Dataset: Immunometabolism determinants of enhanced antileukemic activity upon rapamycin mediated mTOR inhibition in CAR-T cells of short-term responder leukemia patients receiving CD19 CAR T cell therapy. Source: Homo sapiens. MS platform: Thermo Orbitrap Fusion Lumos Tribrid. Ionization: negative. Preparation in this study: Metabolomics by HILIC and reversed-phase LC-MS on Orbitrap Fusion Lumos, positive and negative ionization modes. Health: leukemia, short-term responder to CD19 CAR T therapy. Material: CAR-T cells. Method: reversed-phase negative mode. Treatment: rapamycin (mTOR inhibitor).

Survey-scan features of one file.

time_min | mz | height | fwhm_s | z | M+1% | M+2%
1.08 | 706.8532 | 1.8e6 | 5 | 1 | 33 | -
1.08 | 756.8205 | 1.6e6 | 5 | - | - | -
1.08 | 1120.7817 | 8.6e5 | 5 | - | - | -
1.09 | 112.9856 | 6.4e7 | 9 | 1 | 2 | 1
1.09 | 536.8841 | 1.5e7 | 6 | 1 | 9 | 9
1.09 | 468.8968 | 1.1e7 | 6 | 1 | 9 | 8
1.09 | 400.9094 | 6.2e6 | 5 | 1 | 8 | 8
1.09 | 332.9220 | 4.3e6 | 5 | - | - | -
1.09 | 620.8461 | 1.9e6 | 4 | - | - | -
1.09 | 264.9343 | 1.9e6 | 5 | - | - | -
1.09 | 688.8337 | 1.7e6 | 4 | - | - | -
1.09 | 552.8583 | 1.5e6 | 4 | - | - | -
1.09 | 824.8083 | 1.3e6 | 5 | - | - | -
1.09 | 738.8462 | 1.3e6 | 2 | - | - | -
1.09 | 636.8658 | 1.1e6 | 2 | - | - | -
1.09 | 746.8335 | 1.1e6 | 3 | - | - | -
1.09 | 892.7956 | 9.8e5 | 5 | - | - | -
1.09 | 854.9140 | 8.9e5 | 2 | - | - | -
1.09 | 806.8332 | 8.7e5 | 2 | - | - | -
1.09 | 922.9031 | 8.3e5 | 2 | - | - | -
1.09 | 960.7826 | 7.8e5 | 4 | - | - | -
1.09 | 602.8721 | 7.6e5 | 2 | - | - | -
1.10 | 441.0540 | 5.1e6 | 2 | - | - | -
1.10 | 509.0411 | 4.7e6 | 2 | 1 | 16 | -
1.10 | 577.0287 | 4.6e6 | 2 | 1 | 16 | -
1.10 | 645.0166 | 4.0e6 | 2 | 1 | 17 | -
1.10 | 713.0038 | 3.8e6 | 2 | 1 | 17 | -
1.10 | 780.9911 | 3.6e6 | 3 | 1 | 18 | -
1.10 | 616.8457 | 2.9e6 | 2 | - | - | -
1.10 | 684.8330 | 2.4e6 | 3 | - | - | -
1.10 | 752.8203 | 2.4e6 | 3 | - | - | -
1.10 | 820.8077 | 2.2e6 | 3 | - | - | -
1.10 | 848.9781 | 2.2e6 | 2 | - | - | -
1.10 | 782.8303 | 2.0e6 | 3 | 1 | 21 | 30
1.10 | 888.7947 | 2.0e6 | 3 | - | - | -
1.10 | 850.8172 | 1.6e6 | 3 | - | - | -
1.10 | 916.9657 | 1.5e6 | 2 | - | - | -
1.10 | 956.7819 | 1.4e6 | 2 | - | - | -
1.10 | 772.8405 | 1.3e6 | 4 | - | - | -
1.10 | 719.8588 | 1.2e6 | 2 | - | - | -
